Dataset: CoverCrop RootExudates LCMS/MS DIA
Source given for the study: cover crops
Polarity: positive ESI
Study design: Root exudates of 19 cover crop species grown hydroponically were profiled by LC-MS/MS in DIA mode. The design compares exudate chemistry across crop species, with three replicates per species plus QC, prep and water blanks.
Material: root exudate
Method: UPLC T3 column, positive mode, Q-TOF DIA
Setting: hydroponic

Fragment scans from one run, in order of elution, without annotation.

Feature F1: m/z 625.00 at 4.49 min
#MZ,rel. int.
84.9602,11
91.0545,8
112.1127,11
114.0924,9
115.0546,17
127.0548,16
128.0621,37
129.0680,9
131.0496,11
145.0650,8
152.0620,17
153.0690,10
157.0677,8
160.0531,9
161.0603,10
161.0964,11
171.0807,57
172.0845,8
189.0917,21
201.0479,8
249.1102,8
255.0753,12
273.1679,100
274.1717,14
279.0941,8
311.1834,36
335.1108,18
351.1788,8
421.2414,76
422.2447,14
435.2205,36
449.3101,45
450.3130,10
588.4103,9
613.3410,75
614.3442,20

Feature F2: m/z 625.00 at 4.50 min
#MZ,rel. int.
84.9601,7
91.0549,7
112.1124,8
114.0922,6
115.0546,12
127.0545,13
128.0622,31
129.0676,8
131.0497,10
133.0659,6
145.0649,7
152.0621,15
153.0693,9
158.0726,6
160.0526,7
161.0598,9
161.0962,10
171.0808,49
172.0840,7
189.0914,19
201.0480,6
249.1106,6
255.0748,9
273.1675,80
274.1724,11
311.1835,25
335.1109,11
351.1782,6
421.2410,60
422.2448,11
435.2207,30
449.3093,15
588.4102,10
613.3408,100
614.3442,27
615.3477,6

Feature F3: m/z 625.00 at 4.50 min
#MZ,rel. int.
84.9598,5
91.0546,5
107.0492,4
112.1118,5
115.0543,9
127.0543,9
128.0620,23
129.0678,5
131.0495,6
133.0864,4
145.0656,5
152.0619,10
153.0689,6
158.0723,4
160.0520,5
161.0599,6
161.0961,7
171.0806,34
172.0849,5
189.0912,12
255.0741,5
273.1674,58
274.1710,7
279.0947,5
311.1829,15
335.1105,5
348.1812,4
351.1792,5
421.2405,39
422.2450,8
435.2198,20
449.3081,5
588.4089,8
613.3399,100
614.3437,27
615.3447,6

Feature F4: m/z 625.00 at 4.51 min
#MZ,rel. int.
84.9597,5
91.0542,3
105.0703,3
112.1119,4
114.0918,4
115.0544,6
127.0547,6
128.0622,14
129.0673,3
131.0493,4
133.0860,4
145.0656,3
152.0622,7
153.0687,4
161.0610,4
161.0960,5
171.0805,21
189.0912,8
201.0470,3
249.1107,3
273.1676,49
274.1707,6
279.0944,4
311.1835,12
330.1715,3
348.1802,4
351.1784,3
421.2410,29
422.2441,5
435.2198,13
479.2461,3
588.4099,7
591.3599,4
613.3401,100
614.3441,28
615.3454,6

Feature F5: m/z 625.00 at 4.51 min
#MZ,rel. int.
84.9598,4
91.0545,3
105.0704,2
112.1124,3
114.0919,3
115.0542,4
126.0549,2
127.0545,3
128.0622,8
133.0865,5
135.0811,2
152.0618,3
161.0626,3
161.0968,2
171.0807,10
189.0906,4
201.0472,3
208.1336,2
249.1104,2
273.1676,42
274.1705,6
279.0934,3
311.1835,10
330.1711,2
348.1804,3
351.1784,3
421.2408,24
422.2440,4
435.2191,8
479.2468,3
588.4096,4
591.3587,4
608.3847,3
613.3401,100
614.3442,28
615.3455,6

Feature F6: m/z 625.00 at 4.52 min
#MZ,rel. int.
84.9601,4
91.0549,2
112.1125,2
114.0916,3
115.0547,3
128.0626,4
133.0868,5
171.0803,4
201.0473,3
208.1326,2
249.1103,2
273.1676,40
274.1712,5
279.0941,3
311.1833,9
348.1820,2
351.1794,2
421.2413,16
422.2441,3
435.2203,6
449.3101,2
479.2460,2
588.4113,2
591.3594,4
608.3857,3
613.3406,100
613.5910,3
614.3445,27
615.3466,6

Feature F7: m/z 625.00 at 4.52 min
#MZ,rel. int.
84.9601,3
89.0601,2
114.0915,2
133.0867,4
201.0474,2
273.1678,30
274.1713,4
279.0942,2
311.1831,5
421.2412,8
435.2198,2
449.3091,4
591.3591,4
608.3853,3
613.3405,100
613.5912,4
614.3442,27
615.3466,6

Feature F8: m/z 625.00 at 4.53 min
#MZ,rel. int.
84.9603,2
114.0914,2
133.0861,5
177.1125,2
273.1676,22
274.1712,3
311.1837,3
421.2408,3
449.3100,5
591.3587,5
608.3849,3
613.3404,100
613.5906,4
614.3440,28
615.3464,7

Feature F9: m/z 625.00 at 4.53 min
#MZ,rel. int.
89.0601,2
114.0915,2
133.0863,5
177.1124,2
273.1677,18
274.1705,2
311.1832,3
337.2102,2
449.3096,7
591.3589,5
608.3861,3
613.3402,100
613.5905,4
614.3441,28
615.3455,6

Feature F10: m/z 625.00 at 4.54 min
#MZ,rel. int.
84.9600,2
89.0602,2
114.0916,3
133.0861,5
177.1123,2
249.1101,2
273.1677,17
274.1711,2
311.1829,4
337.2094,3
449.3096,12
450.3121,3
591.3583,5
608.3855,3
613.3399,100
613.5904,4
614.3437,26
615.3453,6

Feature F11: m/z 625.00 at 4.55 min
#MZ,rel. int.
84.9600,4
89.0602,2
91.0551,2
112.1123,3
114.0915,6
121.0293,2
128.0622,2
133.0861,5
135.0811,4
149.0239,3
177.1131,2
201.0473,3
205.0804,3
205.1332,3
249.1108,4
273.1678,21
274.1712,3
279.0941,3
311.1828,8
337.2089,6
351.1797,3
449.3097,26
450.3122,6
591.3588,5
608.3854,3
613.3403,100
613.5906,3
614.3439,27
615.3463,6

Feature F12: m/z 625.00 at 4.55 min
#MZ,rel. int.
84.9601,9
91.0543,5
105.0705,4
107.0493,3
112.1133,5
114.0915,13
115.0545,5
121.0291,6
128.0625,5
133.0862,5
135.0807,9
149.0237,6
156.1017,4
163.0331,6
201.0470,7
205.0807,11
205.1335,5
207.0666,4
229.1431,4
249.1114,5
273.1679,32
274.1718,4
279.0942,6
311.1838,18
337.2101,17
350.2419,5
351.1790,6
436.2789,4
449.3101,64
450.3127,14
523.2731,4
574.3580,4
591.3604,5
613.3406,100
614.3438,27
615.3466,6

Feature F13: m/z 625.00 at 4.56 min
#MZ,rel. int.
84.9601,12
91.0546,7
105.0699,5
107.0498,5
112.1122,7
114.0913,21
115.0545,7
121.0289,8
128.0626,9
135.0809,14
149.0232,9
156.1012,7
163.0331,10
201.0475,10
205.0805,19
205.1331,6
207.0652,6
249.1099,5
273.1681,40
274.1721,6
279.0936,9
311.1832,20
337.2100,32
338.2143,5
350.2408,9
351.1794,8
399.1988,5
409.1474,5
436.2785,9
449.3099,100
450.3125,23
479.2467,5
523.2730,9
574.3584,8
613.3408,53
614.3450,14

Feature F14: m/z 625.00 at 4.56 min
#MZ,rel. int.
84.9602,10
91.0545,6
105.0701,5
112.1122,6
114.0916,22
115.0544,6
121.0289,7
128.0630,7
135.0809,10
149.0241,11
156.1013,5
163.0328,8
201.0479,8
205.0798,16
207.0667,6
228.0670,4
273.1677,35
274.1707,5
279.0943,8
293.1370,4
311.1830,19
337.2099,36
338.2139,7
350.2415,10
351.1800,8
399.2001,5
409.1483,6
436.2775,9
449.3100,100
450.3129,25
465.2720,4
479.2451,5
523.2720,10
574.3574,8
597.3097,4
613.3408,14

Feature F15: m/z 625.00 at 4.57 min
#MZ,rel. int.
84.9600,7
91.0543,4
105.0707,4
112.1120,4
114.0915,14
115.0545,4
121.0284,5
128.0622,4
135.0808,5
149.0240,9
152.0171,3
163.0335,4
201.0470,5
205.0798,8
207.0675,4
273.1675,29
274.1706,4
279.0952,5
293.1378,3
296.1473,3
311.1832,13
337.2094,24
338.2138,4
350.2415,6
351.1794,4
399.1983,3
409.1478,4
436.2791,7
449.3098,100
450.3129,24
465.2728,4
479.2462,4
523.2724,7
574.3583,4
613.3397,3
621.3821,3

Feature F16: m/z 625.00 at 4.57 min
#MZ,rel. int.
84.9600,5
91.0545,3
105.0702,3
112.1125,3
114.0916,9
115.0543,3
121.0284,4
128.0625,3
135.0808,3
149.0235,7
201.0470,4
205.0797,3
207.0662,3
210.1497,2
228.0663,3
273.1676,23
274.1711,3
279.0940,4
293.1361,2
296.1473,3
311.1834,8
323.1458,3
337.2097,13
338.2137,2
350.2411,4
351.1794,3
409.1468,2
436.2782,4
449.3096,100
450.3129,25
451.3146,3
465.2741,4
479.2454,3
523.2725,5
621.3829,4

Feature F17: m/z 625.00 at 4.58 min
#MZ,rel. int.
84.9601,4
91.0538,3
105.0699,3
112.1124,3
114.0918,7
115.0549,2
121.0290,5
128.0625,3
135.0811,2
149.0232,5
201.0470,3
207.0660,3
210.1484,3
228.0664,3
273.1675,21
274.1704,2
279.0937,4
293.1368,2
296.1472,4
311.1833,7
323.1465,3
337.2094,7
350.2416,4
351.1794,3
436.2783,3
449.3093,100
449.5239,2
450.3120,23
451.3157,3
465.2728,4
479.2464,3
523.2726,4
619.3668,2
621.3836,6

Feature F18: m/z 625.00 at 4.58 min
#MZ,rel. int.
84.9601,6
91.0547,3
105.0701,3
112.1120,5
114.0916,7
115.0535,3
121.0289,9
128.0630,3
135.0809,3
149.0244,5
201.0479,4
207.0656,3
208.1126,2
210.1485,3
224.1419,2
228.0666,5
273.1672,20
274.1717,3
279.0936,5
293.1367,3
296.1472,7
311.1827,8
323.1465,4
337.2104,4
350.2410,5
351.1784,4
436.2791,4
449.3094,100
450.3126,24
451.3168,3
465.2692,8
479.2460,4
523.2722,6
619.3674,3
621.3834,10
622.3847,3

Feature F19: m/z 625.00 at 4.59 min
#MZ,rel. int.
84.9601,8
91.0542,5
105.0705,4
112.1126,7
114.0912,8
115.0539,4
121.0287,22
128.0635,5
135.0807,5
149.0237,5
161.0968,4
171.0827,6
189.0913,5
201.0476,7
210.1487,4
217.0874,4
228.0661,9
273.1674,19
279.0948,7
296.1464,12
311.1828,10
323.1460,5
337.2111,4
350.2415,8
351.1777,6
436.2784,4
448.2770,4
449.3094,100
450.3126,21
465.2684,14
479.2462,8
509.2926,4
523.2714,8
619.3669,5
621.3832,17
622.3865,5

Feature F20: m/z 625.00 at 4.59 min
#MZ,rel. int.
84.9596,15
91.0543,11
112.1120,17
114.0916,16
115.0543,11
121.0286,66
123.0453,8
128.0636,13
135.0806,11
161.0956,10
171.0815,17
189.0915,19
201.0478,13
217.0860,13
228.0662,17
231.1021,9
259.0979,9
273.1671,21
279.0954,13
296.1477,24
299.0898,9
307.1522,8
311.1835,18
350.2405,13
351.1785,15
436.2772,9
448.2777,9
449.3093,100
450.3121,22
465.2675,31
479.2452,22
509.2920,10
523.2727,15
619.3682,12
621.3826,31
622.3855,10

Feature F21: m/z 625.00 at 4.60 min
#MZ,rel. int.
84.9595,16
91.0544,12
112.1122,20
114.0916,16
115.0546,11
121.0286,100
123.0444,11
128.0623,17
135.0805,14
149.0239,11
161.0959,15
171.0813,24
186.0923,10
189.0913,26
201.0475,14
214.0858,10
217.0861,21
228.0660,14
231.1015,12
259.0981,12
273.1679,15
279.0940,14
296.1472,22
299.0892,18
311.1826,20
350.2415,13
351.1771,16
449.3087,47
465.2658,43
479.2453,30
509.2926,16
516.2576,10
523.2722,15
619.3679,13
621.3823,36
622.3856,11

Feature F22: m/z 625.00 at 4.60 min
#MZ,rel. int.
84.9600,14
91.0543,10
107.0497,10
112.1125,20
114.0914,14
115.0542,11
121.0288,100
123.0441,12
128.0624,15
135.0804,14
149.0243,10
161.0961,13
171.0814,23
186.0921,12
189.0909,27
201.0471,12
217.0869,20
231.1010,13
259.0983,12
279.0943,12
285.1310,10
296.1473,15
299.0897,17
311.1837,18
350.2420,12
351.1782,12
436.2787,11
449.3091,14
465.2665,51
466.2711,10
479.2465,32
509.2930,17
516.2586,10
523.2715,11
621.3837,34
622.3859,11

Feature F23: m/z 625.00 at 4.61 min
#MZ,rel. int.
84.9599,12
91.0544,10
112.1121,17
114.0917,14
115.0544,11
121.0287,100
123.0447,12
128.0621,16
135.0804,14
149.0234,10
161.0960,13
171.0809,22
186.0921,12
189.0918,28
200.0708,13
201.0471,10
217.0855,21
231.1024,13
259.0970,11
279.0945,11
285.1312,12
296.1478,12
299.0899,16
311.1830,19
350.2421,13
351.1793,10
436.2782,16
448.2787,10
465.2664,59
466.2707,12
479.2461,35
509.2926,16
516.2590,13
523.2714,12
621.3827,43
622.3859,14

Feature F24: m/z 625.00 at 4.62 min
#MZ,rel. int.
84.9599,12
91.0544,11
112.1123,16
114.0918,13
115.0540,10
121.0288,100
123.0443,12
128.0627,17
135.0806,14
149.0239,12
161.0964,14
171.0807,23
186.0923,10
189.0911,28
200.0712,22
201.0478,10
217.0866,21
231.1023,14
259.0975,12
279.0945,11
285.1302,14
296.1466,12
299.0894,17
311.1830,18
350.2414,12
351.1779,10
436.2792,18
448.2782,16
465.2668,55
466.2719,12
479.2462,43
495.2769,11
509.2929,10
523.2714,11
621.3829,61
622.3860,20

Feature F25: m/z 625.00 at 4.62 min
#MZ,rel. int.
84.9597,11
91.0547,13
112.1131,13
114.0918,12
121.0287,100
123.0442,12
128.0626,16
135.0807,14
149.0237,16
161.0964,13
171.0809,22
172.0838,12
189.0908,28
200.0708,30
201.0482,11
217.0868,21
231.1021,13
259.0974,12
279.0947,10
285.1318,17
296.1466,12
299.0899,18
305.1001,13
311.1829,14
351.1781,11
436.2784,14
448.2777,23
465.2671,48
466.2721,11
479.2463,53
480.2513,10
495.2771,10
523.2729,12
619.3685,14
621.3837,74
622.3864,25

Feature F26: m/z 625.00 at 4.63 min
#MZ,rel. int.
84.9599,10
91.0542,9
107.0495,9
112.1125,12
114.0918,10
115.0538,10
121.0286,100
123.0444,13
128.0623,16
135.0808,13
149.0234,17
156.0806,11
157.0654,9
161.0961,12
171.0802,21
172.0824,12
189.0911,28
200.0710,39
217.0862,22
231.1023,13
259.0970,11
279.0943,9
285.1314,18
296.1467,11
299.0893,18
305.1000,17
311.1830,9
351.1777,12
448.2780,26
465.2665,40
479.2459,53
480.2499,12
523.2721,10
619.3677,12
621.3825,70
622.3860,23

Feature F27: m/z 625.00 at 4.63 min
#MZ,rel. int.
84.9602,8
91.0546,8
107.0498,9
112.1122,9
115.0540,9
121.0287,100
123.0444,13
127.0539,8
128.0627,16
135.0811,14
149.0235,16
152.0626,8
156.0816,8
157.0655,8
161.0961,12
171.0803,23
172.0827,11
189.0912,29
200.0711,36
213.0904,8
217.0866,22
231.1019,14
259.0972,12
285.1311,12
299.0892,19
305.0995,17
315.0540,8
351.1781,9
448.2781,17
465.2664,37
466.2715,8
479.2458,36
480.2504,8
619.3688,8
621.3832,54
622.3862,16

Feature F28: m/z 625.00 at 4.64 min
#MZ,rel. int.
107.0494,8
112.1124,7
115.0542,8
121.0287,100
122.0315,7
123.0438,13
127.0536,7
128.0621,14
135.0807,12
149.0237,13
152.0618,7
157.0654,9
161.0959,12
171.0804,23
172.0830,8
173.0948,8
185.0961,6
189.0913,29
200.0712,27
213.0911,8
217.0862,22
231.1015,13
259.0969,12
277.1071,7
285.1317,7
299.0898,22
305.1011,14
315.0558,8
321.0712,7
448.2784,8
465.2668,35
466.2721,7
479.2461,21
591.1533,10
621.3829,38
622.3857,12

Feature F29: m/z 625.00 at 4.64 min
#MZ,rel. int.
93.0335,6
107.0498,7
112.1126,7
115.0546,8
121.0286,100
122.0316,7
123.0441,13
127.0542,7
128.0622,14
135.0808,10
149.0237,11
152.0617,7
157.0653,9
161.0963,12
171.0805,23
172.0840,8
173.0957,8
185.0964,6
189.0913,29
200.0713,20
213.0919,7
217.0861,22
231.1019,13
259.0969,13
277.1070,8
299.0899,24
305.1001,13
315.0549,7
321.0716,6
438.2481,7
465.2671,30
466.2732,7
479.2462,13
591.1539,10
621.3837,35
622.3857,11

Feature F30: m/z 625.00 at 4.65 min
#MZ,rel. int.
93.0339,6
107.0493,8
112.1124,7
115.0544,7
121.0288,100
122.0320,7
123.0441,13
127.0543,7
128.0626,15
135.0807,12
149.0239,15
152.0618,7
157.0650,9
161.0963,12
171.0805,22
172.0853,8
173.0954,8
185.0964,7
189.0914,29
200.0714,22
213.0910,8
217.0868,23
231.1019,13
259.0969,12
277.1067,8
299.0902,22
305.0999,17
315.0550,7
438.2486,7
465.2669,32
466.2742,7
479.2461,13
502.2437,8
591.1537,10
621.3834,43
622.3868,14

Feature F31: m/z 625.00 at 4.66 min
#MZ,rel. int.
84.9598,7
107.0497,9
112.1126,9
115.0542,10
121.0285,100
123.0443,12
127.0540,8
128.0625,16
133.0870,9
135.0804,12
149.0237,27
152.0620,8
157.0655,9
161.0963,12
171.0803,24
172.0864,10
173.0952,8
185.0964,9
189.0908,27
200.0707,31
213.0909,8
217.0861,23
231.1018,14
259.0969,12
299.0895,19
305.0998,32
315.0550,8
351.1782,7
465.2667,40
466.2727,9
479.2460,16
502.2431,18
562.3921,14
591.1536,7
621.3831,62
622.3860,19

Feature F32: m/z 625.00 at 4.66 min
#MZ,rel. int.
84.9601,15
107.0499,13
112.1122,13
114.0915,12
115.0546,14
121.0287,100
123.0443,12
128.0631,22
133.0867,21
135.0809,18
149.0238,57
157.0664,12
161.0964,13
171.0804,25
172.0873,11
185.0969,12
189.0910,27
200.0713,68
201.0714,17
208.1129,15
217.0871,22
231.1015,14
279.0934,12
283.1490,13
299.0895,15
305.1003,68
351.1783,11
465.2668,79
466.2718,17
479.2460,31
481.2582,11
502.2436,37
525.2873,11
562.3937,35
621.3833,87
622.3868,28

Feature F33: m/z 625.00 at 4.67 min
#MZ,rel. int.
84.9600,13
89.0600,14
112.1124,12
114.0918,12
121.0288,44
128.0636,15
133.0862,30
135.0811,13
149.0236,45
171.0804,11
177.1121,13
189.0917,11
200.0712,62
201.0708,17
207.0653,10
208.1127,17
214.1235,19
224.1437,16
279.0942,11
283.1483,14
296.2012,14
305.1005,60
340.1788,16
365.1927,11
403.0939,11
448.2788,13
465.2669,100
466.2709,20
479.2462,34
481.2592,15
502.2436,28
525.2881,18
562.3934,40
563.3967,11
621.3838,64
622.3864,19

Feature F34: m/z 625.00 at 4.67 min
#MZ,rel. int.
77.0391,13
84.9599,34
89.0601,34
91.0548,13
112.1121,17
114.0917,13
121.0292,20
128.0661,10
133.0863,34
135.0808,11
149.0240,37
177.1120,14
200.0714,47
201.0704,15
207.0654,9
208.1137,18
214.1235,27
224.1441,22
279.0944,11
283.1494,11
296.2019,20
305.1010,47
340.1791,20
351.1791,9
365.1949,10
448.2785,12
465.2686,100
466.2720,20
479.2472,35
481.2588,14
502.2440,17
525.2902,16
562.3951,37
563.4003,10
621.3856,40
622.3884,12

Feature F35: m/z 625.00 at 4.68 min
#MZ,rel. int.
84.9599,11
89.0601,11
112.1124,9
114.0916,10
121.0285,9
133.0864,24
149.0237,26
177.1113,12
199.0993,10
200.0709,28
201.0473,9
201.0715,9
207.0646,10
208.1119,13
214.1233,34
224.1437,25
279.0932,10
296.2013,23
305.0999,27
340.1782,13
351.1771,9
365.1930,12
448.2772,10
454.3279,8
465.2670,100
466.2708,21
479.2457,40
480.2497,8
481.2581,14
501.2297,9
502.2423,13
525.2878,15
562.3934,47
563.3959,14
621.3827,37
622.3859,11

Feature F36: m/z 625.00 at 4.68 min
#MZ,rel. int.
84.9596,13
112.1123,10
114.0920,12
121.0285,8
133.0867,17
149.0234,23
177.1113,9
199.0985,14
200.0707,15
201.0479,10
207.0645,9
208.1128,17
214.1230,42
224.1434,33
279.0940,10
296.2013,29
305.1004,26
340.1799,10
351.1790,10
365.1935,14
391.2296,8
419.2249,8
454.3273,16
465.2671,100
466.2709,21
479.2460,49
480.2517,9
481.2545,12
490.8286,11
501.2288,10
502.2419,13
525.2870,10
562.3940,76
563.3955,23
621.3833,36
622.3876,11

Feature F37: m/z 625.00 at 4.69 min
#MZ,rel. int.
84.9600,11
112.1124,8
114.0913,11
121.0290,6
133.0866,8
149.0235,18
177.1082,7
199.0989,11
200.0717,6
201.0477,7
207.0641,7
208.1127,14
214.1231,39
215.1266,7
224.1436,27
279.0947,9
296.2012,27
305.1007,20
351.1776,7
362.2414,6
365.1939,11
419.2239,7
454.3275,17
465.2667,70
466.2712,15
479.2463,38
480.2497,7
481.2552,6
490.8292,10
501.2296,8
502.2421,10
523.2717,6
562.3937,100
563.3965,32
621.3826,21
622.3867,7

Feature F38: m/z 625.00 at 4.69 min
#MZ,rel. int.
84.9601,8
112.1124,6
114.0914,10
121.0291,4
128.0655,4
149.0233,15
198.0922,4
199.0988,11
201.0471,7
207.0649,5
208.1122,12
214.1230,31
215.1258,5
224.1433,18
279.0937,7
296.2008,21
297.2036,5
305.0996,17
351.1798,5
365.1927,8
419.2232,4
454.3272,13
465.2668,57
466.2703,12
479.2455,28
480.2486,5
490.8279,8
491.3289,5
493.2257,4
501.2301,6
502.2423,10
559.1420,5
562.3931,100
563.3959,31
564.4003,5
621.3826,10

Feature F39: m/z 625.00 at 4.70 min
#MZ,rel. int.
84.9597,8
112.1125,5
114.0919,10
121.0288,5
128.0651,4
149.0237,18
199.0990,10
201.0478,6
207.0658,5
208.1123,12
214.1233,31
215.1265,5
224.1434,12
279.0939,6
296.2013,21
297.2043,5
305.0998,20
337.2109,5
365.1935,9
454.3270,8
465.2672,64
466.2710,13
479.2457,25
480.2501,5
490.8268,7
491.3285,4
493.2272,5
501.2291,5
502.2432,14
535.3495,4
540.4121,4
559.1428,5
562.3932,100
563.3964,30
564.3992,5
621.3831,5

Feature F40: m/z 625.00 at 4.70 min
#MZ,rel. int.
84.9601,9
91.0550,5
112.1125,7
114.0917,13
121.0293,8
128.0640,5
149.0236,27
177.1031,6
199.0993,11
200.0711,9
201.0474,8
207.0655,6
208.1123,14
214.1230,38
215.1256,6
224.1435,11
247.0582,6
279.0946,8
296.2013,26
297.2051,5
305.0997,31
317.1935,6
337.2100,10
365.1931,13
454.3272,5
465.2669,77
466.2704,16
479.2461,27
480.2508,5
490.8283,9
491.3288,5
502.2432,19
503.2465,5
559.1423,5
562.3934,100
563.3967,30
